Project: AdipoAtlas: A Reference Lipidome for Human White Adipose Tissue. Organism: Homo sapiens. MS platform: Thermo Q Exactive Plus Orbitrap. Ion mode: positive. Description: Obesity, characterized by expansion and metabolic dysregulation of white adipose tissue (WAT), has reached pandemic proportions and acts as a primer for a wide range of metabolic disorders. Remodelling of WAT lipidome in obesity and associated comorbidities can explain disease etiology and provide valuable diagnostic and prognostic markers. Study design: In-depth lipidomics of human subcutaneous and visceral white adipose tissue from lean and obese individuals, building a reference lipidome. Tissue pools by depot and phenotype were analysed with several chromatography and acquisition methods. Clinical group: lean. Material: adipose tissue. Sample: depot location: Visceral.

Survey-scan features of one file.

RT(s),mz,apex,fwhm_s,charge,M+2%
176,461.251,8.1e5,13,1,-
177,100.076,6.1e6,6,-,-
177,214.085,7.1e5,16,-,-
179,250.129,1.1e6,12,1,9
179,100.076,5.2e6,3,-,-
180,214.085,6.2e5,9,-,-
182,325.201,1.4e6,12,1,-
185,214.084,7.8e5,9,-,-
187,277.180,1.1e6,12,1,-
190,100.076,5.8e6,5,-,-
191,327.078,1.5e6,12,1,-
192,118.065,2.0e6,10,-,-
192,214.085,7.1e5,15,-,-
194,266.150,1.0e6,11,-,-
194,310.235,9.7e5,11,1,-
195,100.076,5.8e6,9,-,-
195,288.253,1.2e6,12,-,-
197,102.092,2.3e6,11,-,-
198,219.174,8.2e5,17,1,-
200,214.084,8.7e5,12,-,-
203,309.206,5.0e6,12,1,2
203,163.075,7.9e5,7,-,-
203,141.000,3.0e6,181,-,-
206,244.227,1.9e6,11,-,-
207,118.065,2.1e6,38,-,-
207,214.095,8.6e5,42,-,-
208,249.185,1.5e6,15,1,-
208,391.184,8.7e5,12,1,-
208,322.238,6.8e5,12,1,-
208,203.107,9.9e5,12,-,-
208,161.096,9.4e5,13,1,-
209,221.117,5.7e6,12,1,-
209,277.180,2.3e6,12,1,-
210,236.173,1.7e6,14,1,-
211,214.085,6.8e5,16,-,-
213,304.300,4.1e6,11,1,2
214,233.211,1.4e6,11,-,-
215,305.168,7.2e5,12,-,-
215,411.258,7.9e5,12,-,-
216,214.084,7.1e5,9,-,-
217,163.075,3.9e6,15,-,-
217,343.154,2.4e6,14,-,-
217,360.180,1.0e6,14,1,-
218,119.086,8.2e5,16,1,-
222,284.222,7.1e5,12,1,-
223,214.084,6.5e5,22,-,-
223,125.986,1.6e6,107,-,-
225,211.109,6.3e6,11,-,-
225,155.047,2.1e6,11,1,-
225,309.206,2.0e6,12,1,-
227,214.095,7.2e5,18,-,-
227,516.259,6.2e5,12,1,-
228,200.201,5.8e6,11,1,-
229,264.253,7.9e5,18,-,-
232,102.092,2.8e6,53,-,-
232,247.227,2.1e6,16,1,-
232,352.306,9.8e5,16,1,-
232,440.358,9.5e5,15,-,-
232,455.284,7.5e5,12,1,-
232,484.384,7.5e5,18,1,-
232,528.411,6.5e5,18,1,-
232,308.279,1.4e6,19,-,-
232,291.253,1.2e6,17,-,-
233,396.332,1.0e6,17,-,-
234,323.222,1.1e6,11,1,-
235,313.143,7.6e5,11,1,-
236,289.216,9.5e5,12,1,-
238,305.211,1.5e6,11,1,-
238,269.247,1.3e6,12,-,-
239,268.263,3.5e6,12,1,-
241,214.085,7.3e5,10,-,-
241,499.310,7.0e5,11,1,-
241,588.718,1.3e6,20,-,-
242,603.059,1.1e6,22,-,-
242,209.081,7.6e5,4,-,-
243,216.085,4.7e6,4,-,-
243,214.096,7.1e5,3,-,-
243,251.201,6.8e5,11,1,-
244,296.258,7.6e5,16,-,-
245,559.701,1.2e6,18,-,-
245,226.951,9.9e5,108,-,-
245,617.734,7.8e5,16,3,-
246,559.032,2.7e6,22,1,-
246,573.708,2.0e6,22,3,-
246,741.479,3.6e6,20,2,-
246,544.357,2.8e6,23,3,-
246,763.492,2.6e6,19,2,-
246,588.382,1.6e6,15,1,-
246,530.350,1.2e6,21,-,-
246,603.393,9.4e5,16,-,-
246,807.518,9.4e5,17,2,-
246,253.143,8.3e5,11,-,-
246,829.531,7.3e5,5,2,-
246,616.892,6.7e5,8,-,-
246,682.429,6.6e5,20,2,-
247,719.466,4.9e6,20,-,-
247,697.453,4.8e6,20,2,-
247,209.081,2.3e6,5,-,-
247,785.505,1.6e6,18,2,-
247,121.029,1.6e6,5,-,-
247,223.096,1.4e6,15,1,-
247,638.403,9.1e5,18,1,-
247,720.970,7.2e5,11,-,-
247,675.440,5.2e6,22,2,-
247,318.118,1.4e6,12,-,-
247,589.052,8.3e5,21,-,-
248,216.085,4.4e6,3,-,-
248,515.006,2.2e6,19,3,-
248,698.456,1.7e6,18,-,-
248,259.190,1.1e6,10,-,-
248,616.390,8.7e5,19,-,-
248,660.416,7.8e5,23,2,-
248,146.980,3.5e6,3,-,-
248,704.442,6.6e5,19,-,-
249,653.427,4.4e6,23,2,-
249,141.000,2.7e6,5,-,-
249,559.367,2.3e6,23,-,-
249,720.469,1.6e6,20,1,-
249,638.905,6.7e5,18,2,-
249,529.682,2.6e6,25,3,-
249,191.070,2.4e6,6,-,-
249,149.026,1.4e6,7,1,-
249,594.377,1.0e6,19,-,-
249,319.113,6.2e5,11,-,-
250,324.217,3.6e6,12,1,-
250,609.400,3.5e6,21,1,-
250,719.967,3.3e6,20,-,-
250,167.034,1.4e6,12,1,-
250,265.143,8.4e5,11,1,-
250,342.168,6.7e5,11,1,-
251,631.414,4.5e6,21,2,-
251,209.081,3.2e6,5,1,-
251,587.388,3.0e6,21,-,-
251,121.029,2.2e6,3,1,-
251,190.050,1.7e6,10,1,-
251,330.264,8.8e5,10,1,-
252,579.293,3.2e6,9,1,9
252,273.185,2.8e6,11,-,-
252,565.374,2.1e6,22,-,-
252,149.020,1.5e6,4,-,-
252,500.331,1.2e6,23,3,-
252,515.675,7.8e5,22,-,-
252,214.084,7.8e5,5,-,-
253,609.902,2.3e6,22,-,-
253,572.364,8.4e5,21,1,-
253,632.418,1.1e6,19,-,-
254,381.367,2.8e6,14,1,-
254,565.876,1.4e6,21,-,-
254,485.655,8.8e5,10,3,-
254,528.338,8.8e5,18,-,-
254,521.850,7.9e5,19,-,-
254,550.351,6.8e5,19,-,-
254,676.944,6.3e5,16,-,-
254,587.889,1.9e6,21,1,-
254,499.335,1.1e6,18,-,-
254,226.216,6.7e5,12,-,-
255,125.986,1.4e6,41,-,-
255,214.085,6.7e5,7,-,-
256,199.189,1.6e6,57,-,-
256,478.348,6.7e5,20,-,-
256,521.348,1.4e6,19,-,-
258,102.092,2.7e6,35,-,-
258,543.361,1.8e6,21,2,-
258,477.322,7.1e5,19,2,-
260,399.251,1.4e6,11,1,-
260,286.238,7.8e5,9,1,-
260,440.268,6.8e5,10,1,-
261,118.065,2.2e6,36,-,-
261,214.084,7.4e5,10,-,-
262,298.347,7.4e5,11,-,-
264,338.230,1.1e6,10,-,-
264,674.505,9.8e5,26,-,-
264,456.335,8.2e5,22,-,-
264,718.531,7.6e5,25,-,-
266,412.309,9.7e5,26,-,-
266,316.248,9.6e5,11,1,-
266,434.322,1.0e6,22,2,-
266,214.095,7.3e5,12,-,-
267,247.227,4.4e6,11,1,-
267,214.085,8.6e5,7,-,-
267,214.084,6.7e5,20,-,-
268,308.279,9.6e5,12,1,-
268,291.253,7.2e5,11,-,-
269,264.253,1.3e6,11,-,-
270,390.295,7.9e5,24,2,-
272,630.479,1.2e6,26,1,-
273,214.095,8.1e5,21,-,-
277,330.264,1.9e6,11,1,-
277,542.426,1.9e6,23,-,-
277,586.453,1.6e6,26,-,-
277,283.149,1.4e6,11,1,-
278,410.348,2.3e6,22,-,-
278,498.400,2.2e6,23,1,5
278,352.246,1.2e6,10,1,-
278,494.324,1.0e6,16,1,-
278,130.086,7.4e5,9,1,-
278,454.374,2.1e6,22,1,-
278,349.295,6.8e5,20,1,-
280,310.238,2.6e6,11,1,-
281,366.321,1.9e6,22,-,-
281,322.295,1.2e6,23,1,-
281,295.173,9.9e5,9,1,-
282,305.269,8.6e5,23,1,-
282,578.382,8.2e5,13,2,-
282,556.871,8.0e5,12,2,-
283,534.356,2.3e6,12,1,-
283,556.369,1.5e6,11,1,-
284,141.000,3.1e6,47,-,-
284,329.211,1.7e6,10,-,-
284,214.084,8.9e5,13,-,-
285,512.343,3.6e6,12,2,-
285,534.858,1.3e6,13,-,-
286,490.330,4.8e6,13,2,-
287,468.317,5.7e6,12,2,-
287,918.599,7.7e5,8,1,17
288,269.190,7.2e5,11,1,-
289,446.303,5.9e6,12,2,-
289,874.573,1.0e6,12,1,15
289,383.070,6.9e5,10,-,-
289,536.372,6.8e5,8,1,-
290,424.290,3.6e6,11,2,-
290,301.216,2.0e6,10,1,-
290,830.547,1.9e6,11,1,16
290,514.359,1.1e6,10,2,-
290,172.115,8.2e5,10,1,-
291,402.277,1.2e6,13,2,-
291,441.329,7.6e5,14,1,-
292,102.092,2.8e6,6,-,-
292,742.494,2.8e6,11,1,12
292,786.520,2.6e6,10,1,13
292,698.468,2.6e6,11,1,10
292,654.442,2.0e6,10,-,-
292,492.345,1.7e6,8,2,-
293,470.332,2.6e6,11,2,-
293,419.316,8.0e5,17,-,-
294,118.065,2.1e6,4,-,-
294,214.084,7.7e5,11,-,-
295,448.319,3.5e6,11,2,-
295,655.445,7.8e5,11,-,-
296,426.306,3.7e6,11,2,-
296,610.416,1.5e6,11,-,-
296,104.107,1.0e6,14,-,-
296,834.578,1.0e6,9,1,-
296,566.390,9.4e5,12,1,15
296,791.555,8.2e5,11,-,-
298,790.552,1.9e6,11,-,-
298,404.293,1.9e6,10,2,-
300,125.986,1.4e6,49,-,-
301,746.526,2.8e6,10,1,10
301,584.400,8.9e5,10,1,-
301,702.499,3.3e6,9,1,9
301,332.331,2.3e6,11,1,4
301,149.023,1.9e6,44,-,-
301,540.374,1.3e6,10,1,-
302,544.340,2.8e6,12,-,-
302,496.348,1.2e6,10,-,-
302,452.322,2.4e6,11,-,-
303,118.065,2.1e6,7,-,-
303,600.468,6.2e5,17,-,-
303,141.000,2.8e6,3,-,-
304,364.269,8.2e5,11,1,-
304,545.343,7.7e5,13,-,-
304,556.442,7.0e5,17,1,-
304,614.447,3.5e6,10,1,8
304,658.473,3.4e6,9,1,8
304,424.342,6.3e5,11,-,-
305,102.092,2.7e6,13,-,-
305,408.296,1.9e6,11,1,-
305,369.225,6.5e5,10,1,-
305,118.065,2.2e6,9,-,-
305,214.085,6.9e5,13,-,-
306,214.084,8.9e5,10,-,-
307,570.421,4.2e6,11,1,7
307,512.416,8.0e5,18,1,-
308,372.274,1.0e6,10,1,-
308,468.390,9.6e5,20,-,-
310,100.076,6.3e6,77,-,-
310,526.395,5.3e6,10,1,5
310,104.107,3.9e6,15,1,-
310,403.233,3.1e6,9,1,-
310,424.363,8.6e5,24,-,-
310,425.214,2.2e6,10,1,-
312,542.322,9.1e5,13,-,-
313,482.324,8.9e5,15,1,-
313,214.095,7.8e5,17,1,-
316,377.290,2.6e6,10,1,-
316,358.259,8.2e5,8,1,-
316,333.263,5.4e6,9,1,-
316,355.245,1.4e6,9,1,-
316,380.337,7.3e5,25,1,-
316,380.241,6.2e5,9,-,-
317,102.092,2.3e6,5,-,-
317,214.084,7.8e5,15,-,-
318,306.264,2.7e6,10,1,-
319,311.219,6.1e6,10,1,1
320,275.258,6.2e5,22,-,-
321,324.253,1.0e6,9,1,-
321,272.258,9.4e5,10,1,-
321,502.374,7.4e5,13,1,-
321,546.400,6.3e5,13,1,-
325,214.084,7.4e5,13,-,-
325,458.347,8.8e5,12,1,-
325,271.206,8.1e5,10,-,-
326,278.269,8.4e5,10,1,-
326,597.727,6.3e5,14,3,-
327,261.242,2.1e6,10,1,-
327,414.321,1.2e6,12,1,-
328,326.269,1.1e6,12,1,-
329,583.052,8.6e5,22,3,-
329,214.095,7.6e5,9,-,-
329,217.089,6.9e5,230,-,-
329,372.274,1.9e6,10,1,-
329,370.295,1.7e6,12,-,-
329,172.097,1.1e6,10,-,-
329,394.256,7.4e5,9,1,-
329,214.085,7.2e5,5,-,-
330,553.701,1.1e6,22,-,-
330,214.085,6.2e5,3,-,-
331,568.376,9.9e5,20,3,-
332,278.248,8.8e5,9,1,-
332,777.508,9.2e5,19,1,-
333,799.521,6.3e5,18,-,-
334,539.360,1.1e6,21,-,-
335,220.935,9.1e5,46,-,-
335,778.009,7.3e5,21,-,-
336,554.035,1.0e6,21,-,-
336,102.092,3.0e6,22,-,-
336,711.468,1.7e6,22,2,-
337,350.266,3.5e6,9,1,-
337,310.274,2.9e6,10,-,-
337,689.455,1.7e6,22,2,-
337,733.481,1.6e6,20,1,5
337,755.996,1.1e6,21,-,-
337,524.350,8.1e5,22,-,-
338,539.025,1.2e6,21,-,-
339,755.494,1.3e6,21,-,-
339,733.983,1.2e6,20,-,-
339,524.684,7.2e5,19,3,-
339,712.471,6.3e5,20,-,-
340,284.331,7.6e5,12,1,-
341,118.065,2.2e6,85,-,-
341,125.986,1.3e6,5,-,-
342,226.951,1.2e6,96,-,-
343,214.084,8.2e5,18,-,-
344,645.429,1.5e6,22,2,-
344,509.675,6.6e5,14,3,-
344,102.092,2.3e6,4,-,-
344,667.442,1.8e6,23,2,-
344,554.390,6.2e5,9,1,-
345,228.232,1.9e6,10,1,-
345,214.095,8.2e5,26,1,-
345,623.416,1.3e6,20,2,-
348,311.294,8.0e5,10,-,-
348,149.023,1.6e6,6,-,-
348,601.403,1.1e6,20,2,-
348,510.364,1.0e6,9,-,-
348,220.934,9.0e5,6,-,-
348,579.390,8.8e5,21,1,-
350,496.340,6.1e6,14,-,-
350,298.347,3.5e6,11,1,3
350,304.300,1.4e6,11,1,-
350,114.092,1.1e6,228,-,-
350,546.355,6.2e5,13,1,-
351,497.343,1.5e6,14,1,-
352,466.337,1.4e6,10,1,-
352,125.986,1.2e6,9,-,-
353,214.084,8.8e5,7,-,-
354,557.377,6.7e5,21,1,-
356,214.084,8.4e5,19,-,-
357,214.095,1.0e6,15,1,-
359,314.305,8.4e5,10,1,-
359,336.287,7.3e5,10,1,-
360,422.311,1.7e6,9,1,-
361,394.353,9.7e5,31,1,-
362,125.986,1.2e6,20,-,-
362,289.252,1.3e6,9,1,-
362,329.245,8.8e5,8,1,-
363,403.361,6.2e6,12,1,3
363,400.342,2.8e6,12,-,-
363,482.405,7.6e5,30,-,-
363,100.076,5.8e6,22,-,-
364,606.352,8.6e5,9,1,9
364,401.345,6.2e5,11,-,-
365,228.232,1.2e6,10,1,-
365,141.000,3.4e6,34,-,-
365,378.285,1.6e6,9,1,-
367,104.107,1.4e6,5,-,-
367,562.326,1.1e6,10,-,-
367,438.379,9.6e5,29,1,-
368,214.085,7.1e5,5,-,-
369,402.358,1.2e6,12,-,-
369,529.399,6.2e6,13,1,-
370,273.221,9.1e5,14,-,-
370,551.381,7.5e5,12,-,-
370,254.248,1.4e6,10,-,-
371,214.084,8.6e5,15,-,-
371,104.107,4.4e6,4,-,-
371,518.300,8.8e5,9,-,-
372,308.258,7.1e5,9,1,-
372,275.258,6.8e5,17,1,-
